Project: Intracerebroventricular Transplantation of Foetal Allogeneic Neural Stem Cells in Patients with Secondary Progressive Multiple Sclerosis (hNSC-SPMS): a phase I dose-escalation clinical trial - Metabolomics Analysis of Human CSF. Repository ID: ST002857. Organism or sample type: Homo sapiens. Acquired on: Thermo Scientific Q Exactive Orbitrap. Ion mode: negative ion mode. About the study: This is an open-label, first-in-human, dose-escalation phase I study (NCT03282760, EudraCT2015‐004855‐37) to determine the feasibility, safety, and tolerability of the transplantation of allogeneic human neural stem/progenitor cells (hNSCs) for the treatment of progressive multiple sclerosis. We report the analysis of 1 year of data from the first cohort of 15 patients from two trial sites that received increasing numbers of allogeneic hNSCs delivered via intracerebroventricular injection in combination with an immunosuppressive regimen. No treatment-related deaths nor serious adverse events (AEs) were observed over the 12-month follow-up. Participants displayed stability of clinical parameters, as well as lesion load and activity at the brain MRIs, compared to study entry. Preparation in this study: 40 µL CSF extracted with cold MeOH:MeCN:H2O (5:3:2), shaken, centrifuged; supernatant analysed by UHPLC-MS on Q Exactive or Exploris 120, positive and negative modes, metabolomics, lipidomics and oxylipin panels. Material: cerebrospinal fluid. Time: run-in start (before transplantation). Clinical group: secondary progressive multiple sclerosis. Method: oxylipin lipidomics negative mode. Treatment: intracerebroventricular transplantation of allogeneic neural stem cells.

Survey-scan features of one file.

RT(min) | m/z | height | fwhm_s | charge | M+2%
0.83 | 205.839 | 3.4e5 | 4 | - | -
0.83 | 177.844 | 3.1e5 | 5 | - | -
0.85 | 125.872 | 1.0e6 | 7 | - | -
0.85 | 127.869 | 6.8e5 | 6 | - | -
0.88 | 231.968 | 9.1e5 | 2 | - | -
0.88 | 213.889 | 4.5e5 | 3 | - | -
0.88 | 191.019 | 6.1e6 | 3 | 1 | 2
0.88 | 201.038 | 3.0e6 | 2 | 1 | -
0.88 | 128.034 | 1.2e6 | 1 | - | -
0.88 | 355.945 | 1.0e6 | 3 | 1 | -
0.88 | 333.963 | 6.2e5 | 2 | 1 | 12
0.88 | 164.071 | 5.9e5 | 2 | - | -
0.88 | 111.008 | 4.8e5 | 3 | - | -
0.88 | 199.941 | 4.5e5 | 17 | - | -
0.88 | 382.101 | 4.4e5 | 2 | 1 | -
0.88 | 122.893 | 4.1e5 | 12 | - | -
0.88 | 189.040 | 4.0e5 | 1 | - | -
0.88 | 375.026 | 4.0e5 | 1 | - | -
0.88 | 245.983 | 3.3e5 | 2 | - | -
0.89 | 103.039 | 3.9e6 | 3 | 1 | -
0.89 | 146.982 | 1.8e6 | 3 | 1 | 32
0.89 | 215.054 | 1.5e6 | 2 | 1 | -
0.89 | 270.961 | 6.3e5 | 4 | 1 | 33
0.89 | 229.069 | 6.5e5 | 6 | 1 | -
0.89 | 160.998 | 5.3e5 | 3 | - | -
0.89 | 157.011 | 4.4e5 | 11 | - | -
0.91 | 115.039 | 1.2e6 | 3 | 1 | -
0.96 | 117.055 | 4.3e6 | 7 | 1 | -
0.96 | 175.014 | 5.4e5 | 6 | 1 | 31
0.98 | 261.942 | 4.2e5 | 40 | - | -
0.98 | 289.937 | 8.7e5 | 39 | - | -
1.00 | 243.081 | 4.7e5 | 3 | 1 | -
1.05 | 112.984 | 4.5e5 | 148 | - | -
1.07 | 461.116 | 2.9e6 | 204 | 1 | -
1.08 | 165.040 | 3.0e6 | 37 | 1 | 7
1.08 | 655.160 | 4.0e5 | 8 | 1 | 35
1.09 | 117.055 | 1.2e7 | 4 | 1 | 1
1.09 | 257.101 | 1.3e6 | 3 | 1 | -
1.09 | 175.014 | 9.9e5 | 4 | 1 | 31
1.09 | 185.043 | 9.5e5 | 4 | 1 | -
